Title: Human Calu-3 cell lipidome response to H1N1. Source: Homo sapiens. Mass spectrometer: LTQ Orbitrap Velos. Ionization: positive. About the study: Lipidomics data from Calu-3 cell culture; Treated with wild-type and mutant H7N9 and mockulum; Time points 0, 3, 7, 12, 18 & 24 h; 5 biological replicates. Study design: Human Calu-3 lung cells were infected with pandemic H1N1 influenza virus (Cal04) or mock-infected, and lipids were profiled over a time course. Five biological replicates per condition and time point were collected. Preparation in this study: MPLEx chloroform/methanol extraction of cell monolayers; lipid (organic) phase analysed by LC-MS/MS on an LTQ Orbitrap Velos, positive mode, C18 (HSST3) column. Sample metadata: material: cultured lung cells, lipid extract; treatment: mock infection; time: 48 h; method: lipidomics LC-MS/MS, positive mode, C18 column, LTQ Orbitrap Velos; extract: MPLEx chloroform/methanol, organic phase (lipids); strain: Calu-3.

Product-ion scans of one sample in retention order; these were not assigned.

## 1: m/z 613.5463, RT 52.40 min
```text
1. 214.105 [90%]
2. 279.255 [13%]
3. 421.361 [65%]
4. 531.200 [100%]
5. 596.549 [23%]
```

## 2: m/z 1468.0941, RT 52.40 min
```text
1. 732.587 [28%]
2. 733.642 [85%]
3. 734.645 [100%]
4. 735.705 [69%]
5. 736.536 [16%]
6. 746.688 [6%]
7. 747.705 [12%]
8. 748.684 [17%]
9. 749.615 [9%]
10. 750.623 [4%]
11. 917.725 [7%]
12. 918.695 [7%]
13. 919.822 [4%]
14. 1409.079 [4%]
```

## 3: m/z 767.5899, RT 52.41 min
```text
1. 183.987 [100%]
2. 184.955 [15%]
3. 293.272 [4%]
4. 401.319 [2%]
5. 457.274 [3%]
6. 475.321 [4%]
7. 584.602 [3%]
8. 626.661 [6%]
9. 631.666 [13%]
10. 669.639 [3%]
11. 707.602 [3%]
12. 708.611 [5%]
13. 711.505 [3%]
14. 731.708 [2%]
```

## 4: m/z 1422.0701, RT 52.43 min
```text
1. 688.522 [3%]
2. 689.647 [5%]
3. 690.592 [100%]
4. 704.653 [11%]
5. 706.635 [9%]
6. 716.574 [13%]
7. 732.565 [72%]
8. 733.685 [7%]
9. 746.541 [14%]
10. 873.692 [3%]
11. 915.673 [10%]
12. 1363.154 [5%]
```

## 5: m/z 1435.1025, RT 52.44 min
```text
1. 702.645 [9%]
2. 703.615 [61%]
3. 717.698 [4%]
4. 732.566 [80%]
5. 733.565 [5%]
6. 746.699 [9%]
7. 886.737 [2%]
8. 915.599 [100%]
9. 916.586 [3%]
```

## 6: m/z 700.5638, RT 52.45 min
```text
1. 146.980 [6%]
2. 177.170 [2%]
3. 184.070 [18%]
4. 252.266 [9%]
5. 264.265 [100%]
6. 282.275 [11%]
7. 337.270 [3%]
8. 490.507 [2%]
9. 495.470 [8%]
10. 517.462 [4%]
11. 520.501 [10%]
12. 641.444 [9%]
13. 691.720 [2%]
```

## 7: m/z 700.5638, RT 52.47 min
```text
1. 199.058 [4%]
2. 214.151 [6%]
3. 436.450 [5%]
4. 447.800 [5%]
5. 450.427 [7%]
6. 495.703 [4%]
7. 520.736 [17%]
8. 556.794 [4%]
9. 616.636 [6%]
10. 641.609 [100%]
11. 664.546 [6%]
12. 682.731 [50%]
13. 683.625 [22%]
14. 700.574 [21%]
```

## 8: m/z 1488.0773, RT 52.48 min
```text
1. 571.539 [16%]
2. 572.574 [15%]
3. 695.473 [21%]
4. 696.542 [15%]
5. 706.666 [7%]
6. 732.571 [69%]
7. 746.600 [17%]
8. 747.669 [8%]
9. 754.544 [86%]
10. 755.581 [100%]
11. 756.582 [87%]
12. 770.689 [10%]
13. 782.595 [15%]
14. 1429.165 [4%]
```

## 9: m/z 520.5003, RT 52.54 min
```text
1. 252.265 [13%]
2. 256.260 [3%]
3. 264.265 [100%]
4. 280.260 [2%]
5. 282.275 [21%]
6. 502.491 [4%]
7. 520.500 [3%]
```

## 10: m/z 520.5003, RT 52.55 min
```text
1. 264.239 [89%]
2. 265.068 [4%]
3. 324.950 [2%]
4. 395.712 [3%]
5. 474.409 [3%]
6. 490.372 [19%]
7. 498.778 [5%]
8. 502.518 [100%]
9. 503.265 [3%]
```

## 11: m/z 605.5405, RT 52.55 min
```text
1. 95.084 [51%]
2. 97.100 [28%]
3. 109.100 [38%]
4. 111.115 [13%]
5. 121.100 [14%]
6. 123.115 [19%]
7. 135.115 [14%]
8. 137.131 [9%]
9. 149.130 [8%]
10. 151.146 [6%]
11. 265.249 [12%]
12. 267.264 [5%]
13. 293.280 [9%]
14. 605.542 [100%]
```

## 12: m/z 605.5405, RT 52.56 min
```text
1. 135.126 [9%]
2. 137.140 [11%]
3. 149.125 [9%]
4. 239.250 [26%]
5. 247.255 [22%]
6. 265.239 [100%]
7. 266.320 [19%]
8. 267.269 [29%]
9. 275.315 [16%]
10. 293.328 [65%]
11. 321.295 [44%]
12. 349.405 [38%]
13. 531.611 [44%]
14. 549.436 [13%]
```

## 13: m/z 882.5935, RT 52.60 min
```text
1. 184.035 [88%]
2. 270.173 [70%]
3. 566.038 [82%]
4. 570.755 [36%]
5. 579.955 [52%]
6. 590.755 [41%]
7. 627.524 [34%]
8. 656.412 [67%]
9. 764.179 [55%]
10. 795.580 [100%]
11. 822.707 [39%]
12. 823.646 [44%]
13. 837.700 [35%]
14. 864.373 [82%]
```

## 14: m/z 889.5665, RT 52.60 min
```text
1. 183.976 [18%]
2. 272.930 [14%]
3. 283.119 [100%]
4. 284.049 [15%]
5. 388.952 [22%]
6. 399.767 [14%]
7. 564.529 [34%]
8. 606.682 [19%]
9. 622.368 [29%]
10. 629.613 [41%]
11. 647.489 [34%]
12. 706.833 [26%]
13. 792.804 [25%]
14. 796.333 [15%]
```

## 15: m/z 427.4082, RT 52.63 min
```text
1. 97.100 [10%]
2. 101.058 [77%]
3. 111.043 [100%]
4. 129.053 [47%]
5. 139.110 [8%]
6. 148.954 [6%]
7. 166.963 [6%]
8. 235.196 [6%]
9. 299.743 [6%]
```

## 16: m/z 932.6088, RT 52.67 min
```text
1. 502.592 [36%]
2. 513.150 [37%]
3. 560.652 [42%]
4. 660.503 [36%]
5. 663.555 [40%]
6. 690.502 [45%]
7. 732.527 [35%]
8. 752.672 [34%]
9. 848.884 [42%]
10. 871.562 [35%]
11. 872.509 [34%]
12. 874.711 [100%]
13. 914.722 [81%]
14. 915.471 [42%]
```

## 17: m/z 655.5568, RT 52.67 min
```text
1. 91.053 [50%]
2. 93.069 [38%]
3. 95.084 [88%]
4. 97.100 [31%]
5. 105.069 [50%]
6. 107.084 [25%]
7. 109.100 [56%]
8. 119.084 [58%]
9. 121.100 [29%]
10. 123.115 [28%]
11. 131.084 [24%]
12. 133.099 [44%]
13. 203.176 [27%]
14. 655.557 [100%]
```

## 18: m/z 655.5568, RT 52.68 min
```text
1. 145.036 [13%]
2. 187.170 [10%]
3. 201.104 [10%]
4. 203.117 [19%]
5. 215.117 [13%]
6. 229.146 [11%]
7. 267.248 [14%]
8. 297.218 [38%]
9. 315.302 [18%]
10. 341.281 [79%]
11. 353.317 [11%]
12. 371.267 [100%]
13. 563.559 [9%]
14. 581.568 [9%]
```

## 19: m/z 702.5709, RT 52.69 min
```text
1. 182.913 [7%]
2. 184.125 [96%]
3. 237.878 [7%]
4. 327.716 [11%]
5. 429.301 [6%]
6. 431.088 [5%]
7. 447.772 [8%]
8. 495.981 [5%]
9. 505.137 [16%]
10. 540.595 [20%]
11. 675.449 [37%]
12. 684.501 [100%]
13. 685.774 [30%]
14. 694.713 [10%]
```

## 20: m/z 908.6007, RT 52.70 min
```text
1. 285.145 [19%]
2. 389.134 [21%]
3. 525.555 [25%]
4. 573.264 [23%]
5. 599.639 [18%]
6. 603.719 [23%]
7. 605.648 [21%]
8. 723.567 [33%]
9. 790.519 [27%]
10. 808.624 [25%]
11. 849.786 [100%]
12. 850.754 [24%]
13. 891.001 [38%]
14. 891.703 [23%]
```

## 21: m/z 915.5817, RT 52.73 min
```text
1. 104.105 [6%]
2. 124.999 [2%]
3. 184.071 [100%]
4. 297.255 [5%]
5. 315.264 [6%]
6. 341.300 [11%]
7. 371.290 [13%]
8. 655.554 [7%]
9. 732.540 [4%]
```

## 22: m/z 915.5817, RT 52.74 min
```text
1. 285.076 [3%]
2. 341.287 [3%]
3. 360.758 [3%]
4. 371.341 [9%]
5. 583.395 [6%]
6. 631.505 [3%]
7. 653.604 [3%]
8. 655.675 [100%]
9. 657.302 [3%]
10. 673.779 [5%]
11. 732.557 [37%]
12. 797.396 [2%]
13. 891.560 [3%]
14. 897.707 [6%]
```

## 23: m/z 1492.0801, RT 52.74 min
```text
1. 732.626 [100%]
2. 733.634 [85%]
3. 734.708 [19%]
4. 746.661 [16%]
5. 747.612 [17%]
6. 758.660 [92%]
7. 759.641 [98%]
8. 760.637 [43%]
9. 772.622 [15%]
10. 773.666 [16%]
11. 774.734 [7%]
12. 942.733 [6%]
13. 1432.272 [9%]
14. 1433.223 [6%]
```

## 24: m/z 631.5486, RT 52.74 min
```text
1. 91.053 [23%]
2. 93.069 [64%]
3. 94.072 [19%]
4. 95.084 [100%]
5. 96.088 [26%]
6. 97.100 [32%]
7. 107.084 [40%]
8. 108.087 [16%]
9. 109.100 [57%]
10. 121.100 [41%]
11. 123.115 [22%]
12. 135.115 [29%]
13. 342.304 [27%]
14. 343.308 [16%]
```

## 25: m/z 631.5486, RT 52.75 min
```text
1. 206.172 [2%]
2. 265.311 [3%]
3. 271.273 [3%]
4. 272.251 [4%]
5. 273.244 [3%]
6. 293.303 [4%]
7. 341.281 [53%]
8. 342.278 [100%]
9. 343.276 [72%]
10. 346.358 [4%]
11. 347.274 [2%]
12. 349.261 [2%]
13. 396.426 [5%]
14. 397.364 [2%]
```

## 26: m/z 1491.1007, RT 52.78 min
```text
1. 732.596 [85%]
2. 733.578 [33%]
3. 746.583 [12%]
4. 747.617 [5%]
5. 757.693 [4%]
6. 758.616 [100%]
7. 759.557 [34%]
8. 772.603 [15%]
9. 773.589 [5%]
10. 915.613 [4%]
11. 941.656 [5%]
12. 942.711 [3%]
13. 1431.107 [4%]
14. 1432.018 [4%]
```

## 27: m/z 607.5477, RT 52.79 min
```text
1. 95.084 [82%]
2. 96.088 [29%]
3. 97.100 [37%]
4. 98.103 [16%]
5. 109.100 [52%]
6. 110.103 [24%]
7. 111.115 [19%]
8. 121.100 [25%]
9. 122.103 [12%]
10. 123.115 [21%]
11. 135.115 [22%]
12. 136.118 [13%]
13. 266.253 [12%]
14. 607.547 [100%]
```

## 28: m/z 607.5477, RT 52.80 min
```text
1. 135.054 [11%]
2. 137.068 [12%]
3. 247.299 [15%]
4. 248.245 [25%]
5. 249.236 [12%]
6. 265.216 [82%]
7. 266.213 [100%]
8. 267.235 [89%]
9. 268.234 [57%]
10. 269.314 [15%]
11. 321.318 [13%]
12. 322.338 [33%]
13. 533.625 [29%]
14. 551.723 [13%]
```

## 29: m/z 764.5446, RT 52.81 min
```text
1. 183.985 [100%]
2. 480.202 [3%]
3. 507.569 [3%]
4. 524.346 [8%]
5. 602.668 [3%]
6. 623.560 [22%]
7. 666.423 [8%]
8. 699.071 [5%]
9. 705.487 [5%]
10. 745.708 [2%]
```

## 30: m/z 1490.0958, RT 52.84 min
```text
1. 732.569 [92%]
2. 733.518 [4%]
3. 746.566 [15%]
4. 756.682 [4%]
5. 757.766 [7%]
6. 758.593 [100%]
7. 772.580 [14%]
8. 915.550 [5%]
9. 941.666 [7%]
10. 1431.111 [5%]
```

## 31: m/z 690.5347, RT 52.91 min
```text
1. 184.037 [35%]
2. 243.921 [16%]
3. 328.994 [30%]
4. 349.265 [25%]
5. 351.211 [22%]
6. 506.548 [21%]
7. 508.456 [11%]
8. 567.495 [13%]
9. 628.895 [16%]
10. 630.576 [69%]
11. 631.625 [100%]
12. 632.260 [37%]
13. 647.511 [16%]
14. 673.907 [14%]
```

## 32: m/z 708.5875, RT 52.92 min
```text
1. 124.998 [3%]
2. 184.071 [100%]
3. 185.074 [32%]
4. 186.075 [19%]
```

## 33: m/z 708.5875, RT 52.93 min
```text
1. 165.888 [8%]
2. 184.079 [100%]
3. 185.056 [41%]
4. 186.086 [12%]
5. 241.255 [4%]
6. 265.917 [4%]
7. 282.948 [11%]
8. 304.910 [4%]
9. 330.258 [4%]
10. 395.760 [5%]
11. 544.004 [4%]
12. 653.263 [26%]
13. 692.671 [6%]
14. 700.439 [3%]
```

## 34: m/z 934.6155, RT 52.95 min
```text
1. 534.608 [20%]
2. 586.415 [29%]
3. 610.395 [34%]
4. 629.610 [100%]
5. 660.683 [21%]
6. 663.630 [19%]
7. 683.687 [24%]
8. 692.697 [18%]
9. 747.631 [19%]
10. 772.707 [35%]
11. 811.595 [23%]
12. 875.671 [43%]
13. 916.726 [34%]
14. 925.018 [32%]
```

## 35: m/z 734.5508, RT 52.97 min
```text
1. 183.993 [100%]
2. 185.002 [34%]
3. 185.997 [11%]
4. 482.488 [2%]
```

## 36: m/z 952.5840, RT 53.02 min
```text
1. 605.574 [11%]
2. 606.522 [7%]
3. 610.682 [12%]
4. 628.594 [9%]
5. 664.530 [4%]
6. 692.512 [24%]
7. 710.565 [5%]
8. 758.752 [100%]
9. 790.619 [7%]
10. 824.895 [7%]
11. 895.005 [5%]
12. 905.901 [5%]
13. 935.716 [8%]
14. 944.223 [5%]
```

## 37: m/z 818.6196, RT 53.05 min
```text
1. 183.998 [100%]
2. 200.170 [26%]
3. 309.694 [39%]
4. 342.871 [28%]
5. 453.396 [26%]
6. 587.879 [36%]
7. 605.127 [22%]
8. 633.903 [65%]
9. 635.244 [59%]
10. 643.375 [32%]
11. 659.057 [18%]
12. 732.780 [43%]
13. 780.768 [23%]
14. 809.053 [59%]
```

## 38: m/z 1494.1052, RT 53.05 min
```text
1. 732.585 [32%]
2. 733.584 [80%]
3. 734.595 [84%]
4. 735.682 [33%]
5. 736.709 [11%]
6. 747.635 [13%]
7. 748.568 [11%]
8. 758.567 [40%]
9. 759.616 [81%]
10. 760.602 [100%]
11. 761.569 [54%]
12. 773.592 [9%]
13. 774.602 [17%]
14. 1434.027 [11%]
```

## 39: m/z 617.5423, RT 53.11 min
```text
1. 95.084 [71%]
2. 97.064 [11%]
3. 97.100 [25%]
4. 109.100 [47%]
5. 111.116 [13%]
6. 121.100 [18%]
7. 123.115 [26%]
8. 135.115 [14%]
9. 137.131 [10%]
10. 161.130 [13%]
11. 259.238 [11%]
12. 341.300 [100%]
13. 395.310 [11%]
14. 617.541 [65%]
```

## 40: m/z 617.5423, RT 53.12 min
```text
1. 135.181 [3%]
2. 237.199 [5%]
3. 259.311 [8%]
4. 265.285 [3%]
5. 277.783 [6%]
6. 279.298 [3%]
7. 293.252 [3%]
8. 327.309 [14%]
9. 335.344 [3%]
10. 341.321 [100%]
11. 487.538 [4%]
12. 505.596 [3%]
13. 599.826 [7%]
14. 600.855 [5%]
```

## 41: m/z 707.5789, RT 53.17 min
```text
1. 175.024 [5%]
2. 184.059 [100%]
3. 184.914 [6%]
4. 266.216 [12%]
5. 296.279 [5%]
6. 393.918 [4%]
7. 429.808 [6%]
8. 467.772 [6%]
9. 532.526 [5%]
10. 534.404 [5%]
11. 546.760 [20%]
12. 557.931 [5%]
13. 660.384 [6%]
14. 671.854 [5%]
```

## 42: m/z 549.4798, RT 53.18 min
```text
1. 93.069 [17%]
2. 95.084 [100%]
3. 97.100 [36%]
4. 107.084 [16%]
5. 109.100 [59%]
6. 111.115 [18%]
7. 121.100 [44%]
8. 123.115 [27%]
9. 135.115 [38%]
10. 137.131 [10%]
11. 149.130 [13%]
12. 237.217 [5%]
13. 265.248 [5%]
14. 549.481 [12%]
```

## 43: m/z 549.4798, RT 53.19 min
```text
1. 123.022 [7%]
2. 211.242 [15%]
3. 221.204 [14%]
4. 227.126 [9%]
5. 237.922 [38%]
6. 239.287 [5%]
7. 285.274 [21%]
8. 293.149 [14%]
9. 379.210 [13%]
10. 493.313 [18%]
11. 531.394 [100%]
```

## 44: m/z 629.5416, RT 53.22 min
```text
1. 93.069 [12%]
2. 95.084 [20%]
3. 97.100 [8%]
4. 107.084 [9%]
5. 109.100 [14%]
6. 121.100 [12%]
7. 123.115 [8%]
8. 135.115 [8%]
9. 205.192 [8%]
10. 267.264 [7%]
11. 271.239 [8%]
12. 341.300 [75%]
13. 395.309 [5%]
14. 629.541 [100%]
```

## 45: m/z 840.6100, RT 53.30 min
```text
1. 183.958 [17%]
2. 476.307 [33%]
3. 490.722 [17%]
4. 504.400 [52%]
5. 567.531 [11%]
6. 577.692 [23%]
7. 586.703 [20%]
8. 627.923 [18%]
9. 651.774 [28%]
10. 655.614 [14%]
11. 781.417 [100%]
12. 804.593 [16%]
13. 806.342 [12%]
14. 822.481 [84%]
```

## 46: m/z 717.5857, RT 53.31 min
```text
1. 184.118 [100%]
2. 185.223 [6%]
3. 185.955 [8%]
4. 239.902 [5%]
5. 370.321 [6%]
6. 406.185 [6%]
7. 518.479 [3%]
8. 617.983 [3%]
9. 712.118 [3%]
```

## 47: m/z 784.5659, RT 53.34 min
```text
1. 183.971 [100%]
2. 185.068 [27%]
3. 185.956 [10%]
4. 497.416 [2%]
5. 725.670 [10%]
6. 784.575 [2%]
```

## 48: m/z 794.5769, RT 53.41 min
```text
1. 184.000 [100%]
2. 262.252 [6%]
3. 373.814 [8%]
4. 463.213 [17%]
5. 533.465 [9%]
6. 611.405 [6%]
7. 614.795 [56%]
8. 632.624 [16%]
9. 636.539 [6%]
10. 653.516 [16%]
11. 735.510 [42%]
12. 736.627 [6%]
13. 776.680 [14%]
14. 777.515 [10%]
```

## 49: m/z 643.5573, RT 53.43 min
```text
1. 91.053 [11%]
2. 93.069 [37%]
3. 95.084 [54%]
4. 97.100 [19%]
5. 105.069 [10%]
6. 107.084 [28%]
7. 109.100 [36%]
8. 111.115 [10%]
9. 121.100 [28%]
10. 123.115 [19%]
11. 135.115 [21%]
12. 149.130 [9%]
13. 191.177 [19%]
14. 643.556 [100%]
```

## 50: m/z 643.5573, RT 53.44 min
```text
1. 145.062 [11%]
2. 191.102 [15%]
3. 203.162 [7%]
4. 243.204 [6%]
5. 247.125 [8%]
6. 267.294 [21%]
7. 285.196 [35%]
8. 303.203 [19%]
9. 323.279 [9%]
10. 341.278 [68%]
11. 345.305 [9%]
12. 359.291 [100%]
13. 569.618 [13%]
14. 587.584 [10%]
```

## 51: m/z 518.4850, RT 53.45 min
```text
1. 250.250 [13%]
2. 262.249 [100%]
3. 280.260 [18%]
```

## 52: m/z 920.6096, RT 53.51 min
```text
1. 198.104 [24%]
2. 224.186 [21%]
3. 306.039 [17%]
4. 338.867 [12%]
5. 418.278 [15%]
6. 592.088 [17%]
7. 638.564 [83%]
8. 735.333 [21%]
9. 877.786 [33%]
10. 885.027 [55%]
11. 892.198 [23%]
12. 901.921 [100%]
13. 902.916 [86%]
14. 903.898 [16%]
```

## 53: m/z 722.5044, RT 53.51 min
```text
1. 91.053 [20%]
2. 93.069 [18%]
3. 95.084 [16%]
4. 107.084 [15%]
5. 117.068 [15%]
6. 119.084 [22%]
7. 121.100 [15%]
8. 129.053 [19%]
9. 131.084 [22%]
10. 184.071 [100%]
11. 185.074 [21%]
12. 266.280 [33%]
13. 359.253 [96%]
14. 364.256 [42%]
```

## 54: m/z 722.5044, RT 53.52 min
```text
1. 183.999 [16%]
2. 184.955 [4%]
3. 266.251 [3%]
4. 359.213 [34%]
5. 362.230 [6%]
6. 364.267 [100%]
7. 576.590 [3%]
8. 597.544 [15%]
9. 598.556 [70%]
10. 599.309 [4%]
11. 704.534 [17%]
12. 705.558 [3%]
```

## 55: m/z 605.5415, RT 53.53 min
```text
1. 95.084 [48%]
2. 97.100 [25%]
3. 109.100 [35%]
4. 111.115 [13%]
5. 121.100 [14%]
6. 123.115 [15%]
7. 135.115 [14%]
8. 137.131 [7%]
9. 149.130 [7%]
10. 151.146 [6%]
11. 247.238 [7%]
12. 265.249 [20%]
13. 267.264 [8%]
14. 605.542 [100%]
```

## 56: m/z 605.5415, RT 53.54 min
```text
1. 135.105 [4%]
2. 137.102 [5%]
3. 149.036 [6%]
4. 151.132 [4%]
5. 163.174 [4%]
6. 165.114 [4%]
7. 247.230 [20%]
8. 265.213 [100%]
9. 267.235 [43%]
10. 303.360 [4%]
11. 321.328 [38%]
12. 323.268 [4%]
13. 341.383 [4%]
14. 531.639 [24%]
```

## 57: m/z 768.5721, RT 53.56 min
```text
1. 166.089 [4%]
2. 184.050 [100%]
3. 185.167 [26%]
4. 186.034 [9%]
5. 478.843 [3%]
6. 484.543 [5%]
7. 585.503 [6%]
8. 600.638 [8%]
9. 627.653 [3%]
10. 709.576 [35%]
11. 711.579 [2%]
12. 768.581 [7%]
```

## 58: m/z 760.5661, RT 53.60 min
```text
1. 184.023 [100%]
2. 184.970 [32%]
3. 185.998 [12%]
```

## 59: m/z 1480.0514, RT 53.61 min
```text
1. 720.657 [83%]
2. 721.639 [88%]
3. 722.700 [16%]
4. 732.634 [9%]
5. 734.659 [18%]
6. 735.615 [16%]
7. 747.707 [17%]
8. 758.615 [69%]
9. 759.625 [100%]
10. 760.667 [19%]
11. 772.726 [14%]
12. 773.660 [12%]
13. 942.795 [10%]
14. 1420.081 [13%]
```

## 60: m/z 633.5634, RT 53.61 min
```text
1. 95.084 [100%]
2. 96.088 [35%]
3. 97.100 [27%]
4. 98.103 [11%]
5. 107.084 [12%]
6. 109.100 [62%]
7. 110.103 [28%]
8. 121.100 [22%]
9. 122.103 [13%]
10. 123.115 [28%]
11. 124.119 [13%]
12. 135.115 [12%]
13. 137.130 [11%]
14. 633.563 [91%]
```

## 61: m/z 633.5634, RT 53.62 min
```text
1. 176.105 [20%]
2. 248.120 [24%]
3. 249.964 [19%]
4. 273.282 [21%]
5. 274.225 [50%]
6. 275.316 [32%]
7. 291.252 [77%]
8. 292.241 [48%]
9. 293.346 [45%]
10. 347.356 [54%]
11. 348.354 [100%]
12. 349.332 [95%]
13. 559.611 [52%]
14. 577.663 [22%]
```

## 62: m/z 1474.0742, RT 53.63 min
```text
1. 714.666 [12%]
2. 715.605 [21%]
3. 716.603 [100%]
4. 730.562 [11%]
5. 732.730 [9%]
6. 742.670 [10%]
7. 758.590 [81%]
8. 759.645 [21%]
9. 760.678 [6%]
10. 772.682 [19%]
11. 773.762 [4%]
12. 899.594 [4%]
13. 941.730 [11%]
14. 1415.198 [9%]
```

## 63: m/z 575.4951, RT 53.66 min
```text
1. 93.069 [21%]
2. 95.084 [80%]
3. 97.100 [41%]
4. 107.084 [22%]
5. 109.100 [51%]
6. 111.116 [23%]
7. 121.100 [65%]
8. 123.115 [26%]
9. 135.115 [65%]
10. 137.131 [17%]
11. 149.130 [30%]
12. 237.218 [28%]
13. 265.249 [26%]
14. 575.496 [100%]
```

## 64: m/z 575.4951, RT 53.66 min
```text
1. 135.066 [44%]
2. 147.109 [9%]
3. 219.188 [36%]
4. 239.112 [23%]
5. 247.219 [11%]
6. 263.216 [29%]
7. 265.266 [100%]
8. 266.243 [12%]
9. 319.337 [12%]
10. 517.694 [13%]
11. 519.448 [36%]
12. 520.437 [15%]
13. 533.120 [13%]
14. 557.663 [26%]
```

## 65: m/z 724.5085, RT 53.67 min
```text
1. 205.071 [17%]
2. 345.214 [21%]
3. 360.428 [22%]
4. 440.377 [14%]
5. 441.498 [20%]
6. 578.562 [21%]
7. 599.538 [45%]
8. 600.623 [41%]
9. 601.576 [29%]
10. 626.563 [14%]
11. 664.706 [24%]
12. 668.641 [22%]
13. 705.926 [19%]
14. 724.516 [100%]
```

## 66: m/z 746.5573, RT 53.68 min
```text
1. 184.085 [100%]
2. 208.133 [3%]
3. 332.321 [4%]
4. 431.210 [8%]
5. 463.264 [15%]
6. 473.997 [2%]
7. 493.214 [3%]
8. 561.498 [7%]
9. 576.904 [3%]
10. 621.674 [12%]
11. 622.662 [50%]
12. 648.917 [8%]
13. 672.512 [12%]
14. 738.255 [6%]
```

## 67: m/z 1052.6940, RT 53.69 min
```text
1. 283.148 [47%]
2. 309.266 [18%]
3. 548.449 [13%]
4. 551.351 [30%]
5. 610.978 [12%]
6. 648.360 [13%]
7. 674.534 [10%]
8. 837.069 [24%]
9. 840.043 [16%]
10. 915.558 [32%]
11. 1016.082 [54%]
12. 1021.135 [14%]
13. 1022.814 [32%]
14. 1034.980 [100%]
```

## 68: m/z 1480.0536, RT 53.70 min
```text
1. 716.671 [19%]
2. 720.637 [38%]
3. 721.681 [74%]
4. 722.647 [70%]
5. 723.597 [36%]
6. 747.688 [15%]
7. 748.560 [15%]
8. 758.627 [29%]
9. 759.602 [100%]
10. 760.628 [48%]
11. 761.742 [38%]
12. 766.793 [20%]
13. 774.695 [18%]
14. 792.706 [15%]
```

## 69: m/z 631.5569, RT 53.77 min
```text
1. 93.069 [10%]
2. 95.084 [67%]
3. 97.100 [22%]
4. 107.084 [10%]
5. 109.100 [47%]
6. 111.115 [10%]
7. 121.100 [18%]
8. 123.115 [25%]
9. 135.115 [13%]
10. 137.131 [10%]
11. 177.162 [6%]
12. 267.265 [7%]
13. 291.264 [6%]
14. 631.557 [100%]
```

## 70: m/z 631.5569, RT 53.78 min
```text
1. 135.107 [15%]
2. 137.084 [12%]
3. 151.090 [11%]
4. 189.078 [12%]
5. 191.180 [16%]
6. 249.290 [24%]
7. 265.220 [12%]
8. 267.251 [40%]
9. 273.286 [54%]
10. 291.262 [59%]
11. 293.217 [19%]
12. 341.274 [45%]
13. 347.314 [100%]
14. 557.646 [29%]
```

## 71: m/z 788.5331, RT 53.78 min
```text
1. 251.958 [5%]
2. 506.408 [18%]
3. 510.615 [45%]
4. 604.772 [32%]
5. 626.303 [26%]
6. 729.580 [100%]
7. 769.787 [12%]
```

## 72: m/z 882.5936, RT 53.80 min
```text
1. 104.106 [7%]
2. 124.998 [3%]
3. 184.071 [100%]
4. 308.001 [9%]
5. 308.061 [16%]
6. 476.308 [4%]
7. 478.322 [6%]
8. 502.322 [10%]
9. 504.335 [4%]
10. 822.462 [3%]
```

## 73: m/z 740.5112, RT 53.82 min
```text
1. 91.053 [2%]
2. 95.084 [5%]
3. 109.100 [3%]
4. 119.084 [4%]
5. 133.100 [3%]
6. 164.006 [2%]
7. 184.071 [74%]
8. 203.177 [8%]
9. 239.234 [4%]
10. 269.223 [3%]
11. 313.270 [49%]
12. 330.275 [4%]
13. 367.280 [2%]
14. 599.495 [100%]
```

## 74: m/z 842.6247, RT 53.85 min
```text
1. 184.070 [100%]
2. 350.391 [7%]
3. 487.460 [4%]
4. 550.471 [7%]
5. 560.108 [7%]
6. 563.369 [9%]
7. 710.901 [19%]
8. 784.153 [22%]
9. 815.705 [9%]
10. 824.767 [60%]
11. 827.237 [15%]
12. 842.616 [98%]
```

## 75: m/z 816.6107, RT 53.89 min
```text
1. 184.064 [42%]
2. 409.071 [5%]
3. 497.253 [6%]
4. 607.893 [6%]
5. 629.605 [16%]
6. 631.761 [68%]
7. 633.592 [6%]
8. 675.684 [6%]
9. 719.964 [6%]
10. 736.444 [6%]
11. 756.588 [18%]
12. 757.595 [100%]
13. 774.529 [9%]
14. 798.687 [22%]
```

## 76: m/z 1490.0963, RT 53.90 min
```text
1. 705.811 [2%]
2. 706.663 [3%]
3. 731.901 [7%]
4. 732.618 [87%]
5. 746.605 [12%]
6. 758.599 [100%]
7. 759.646 [3%]
8. 772.658 [14%]
9. 784.664 [5%]
10. 915.703 [6%]
11. 941.717 [6%]
12. 1431.188 [5%]
```

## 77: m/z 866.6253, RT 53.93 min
```text
1. 314.279 [72%]
2. 377.004 [11%]
3. 507.882 [15%]
4. 543.959 [23%]
5. 601.265 [54%]
6. 619.595 [40%]
7. 807.485 [79%]
8. 810.640 [24%]
9. 822.781 [99%]
10. 831.435 [100%]
```

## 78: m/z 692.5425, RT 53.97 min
```text
1. 184.215 [100%]
2. 185.124 [34%]
3. 311.224 [10%]
4. 352.237 [20%]
5. 374.077 [25%]
6. 429.257 [42%]
7. 451.443 [55%]
8. 480.374 [11%]
9. 552.199 [19%]
10. 633.317 [23%]
11. 648.287 [34%]
12. 665.290 [12%]
13. 685.102 [21%]
```

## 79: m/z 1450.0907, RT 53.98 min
```text
1. 690.557 [76%]
2. 691.565 [70%]
3. 692.578 [17%]
4. 704.588 [11%]
5. 705.586 [10%]
6. 758.611 [88%]
7. 759.597 [100%]
8. 760.585 [19%]
9. 772.623 [11%]
10. 773.594 [14%]
11. 874.757 [4%]
12. 941.620 [7%]
13. 942.642 [10%]
14. 1390.079 [8%]
```

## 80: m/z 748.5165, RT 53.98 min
```text
1. 183.963 [100%]
2. 185.048 [20%]
3. 390.285 [33%]
4. 466.284 [8%]
5. 505.519 [5%]
6. 550.872 [9%]
7. 565.390 [10%]
8. 623.505 [92%]
9. 624.542 [70%]
10. 625.767 [6%]
11. 639.092 [4%]
12. 651.819 [10%]
13. 674.410 [8%]
14. 717.570 [7%]
```

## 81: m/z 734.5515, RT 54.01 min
```text
1. 143.064 [4%]
2. 165.988 [3%]
3. 184.044 [100%]
4. 185.027 [27%]
5. 185.922 [4%]
6. 431.482 [5%]
7. 476.503 [2%]
8. 478.443 [2%]
9. 483.275 [4%]
10. 604.339 [7%]
11. 652.049 [2%]
```

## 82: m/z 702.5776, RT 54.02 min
```text
1. 124.998 [3%]
2. 184.071 [100%]
3. 256.260 [9%]
4. 266.280 [13%]
5. 284.291 [23%]
6. 302.301 [7%]
7. 339.283 [4%]
8. 504.505 [5%]
9. 522.516 [82%]
10. 540.526 [3%]
```

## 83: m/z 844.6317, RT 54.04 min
```text
1. 183.996 [100%]
2. 185.051 [16%]
3. 186.128 [10%]
4. 264.315 [7%]
5. 309.263 [5%]
6. 502.599 [11%]
7. 520.553 [12%]
8. 603.767 [6%]
9. 659.597 [8%]
10. 660.451 [5%]
11. 682.626 [5%]
12. 785.728 [5%]
13. 791.697 [5%]
14. 839.188 [5%]
```

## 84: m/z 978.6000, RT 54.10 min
```text
1. 345.192 [48%]
2. 566.632 [15%]
3. 577.031 [23%]
4. 606.903 [25%]
5. 626.514 [42%]
6. 647.595 [25%]
7. 706.528 [19%]
8. 816.781 [14%]
9. 835.781 [16%]
10. 881.188 [40%]
11. 890.143 [14%]
12. 919.304 [16%]
13. 960.799 [100%]
14. 961.514 [33%]
```

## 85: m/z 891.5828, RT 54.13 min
```text
1. 436.272 [21%]
2. 561.529 [16%]
3. 601.704 [19%]
4. 602.397 [21%]
5. 608.107 [25%]
6. 609.582 [45%]
7. 631.631 [22%]
8. 691.618 [33%]
9. 708.659 [31%]
10. 805.047 [16%]
11. 831.920 [43%]
12. 832.545 [100%]
13. 835.653 [34%]
14. 874.873 [29%]
```

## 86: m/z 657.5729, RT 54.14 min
```text
1. 93.069 [22%]
2. 95.084 [100%]
3. 97.100 [35%]
4. 107.084 [23%]
5. 109.100 [67%]
6. 111.115 [15%]
7. 121.100 [55%]
8. 123.115 [27%]
9. 125.094 [11%]
10. 135.115 [48%]
11. 147.115 [11%]
12. 149.130 [22%]
13. 265.249 [20%]
14. 657.572 [93%]
```

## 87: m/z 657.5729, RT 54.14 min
```text
1. 135.152 [21%]
2. 189.058 [25%]
3. 205.220 [23%]
4. 219.274 [20%]
5. 247.184 [34%]
6. 265.259 [100%]
7. 301.320 [47%]
8. 319.238 [38%]
9. 321.373 [56%]
10. 339.386 [41%]
11. 375.331 [55%]
12. 393.283 [22%]
13. 583.535 [51%]
14. 601.834 [21%]
```

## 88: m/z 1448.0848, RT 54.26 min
```text
1. 690.547 [75%]
2. 704.578 [10%]
3. 716.603 [4%]
4. 732.607 [2%]
5. 758.593 [100%]
6. 772.619 [11%]
7. 873.579 [3%]
8. 941.666 [9%]
9. 1389.136 [6%]
```

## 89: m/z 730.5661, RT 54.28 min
```text
1. 184.014 [100%]
2. 292.218 [16%]
3. 293.260 [2%]
4. 575.568 [3%]
5. 606.498 [5%]
6. 607.181 [2%]
7. 670.485 [3%]
8. 671.485 [4%]
9. 712.831 [4%]
10. 720.734 [3%]
```

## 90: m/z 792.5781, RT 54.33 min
```text
1. 184.004 [100%]
2. 185.025 [8%]
3. 186.000 [3%]
4. 606.600 [3%]
5. 607.609 [19%]
6. 651.643 [14%]
```

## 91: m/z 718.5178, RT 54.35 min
```text
1. 183.109 [4%]
2. 184.043 [100%]
3. 229.834 [4%]
4. 356.260 [6%]
5. 358.875 [7%]
6. 360.335 [4%]
7. 451.331 [33%]
8. 577.592 [45%]
9. 586.588 [6%]
10. 593.507 [18%]
11. 674.624 [4%]
12. 700.671 [5%]
13. 701.312 [11%]
```
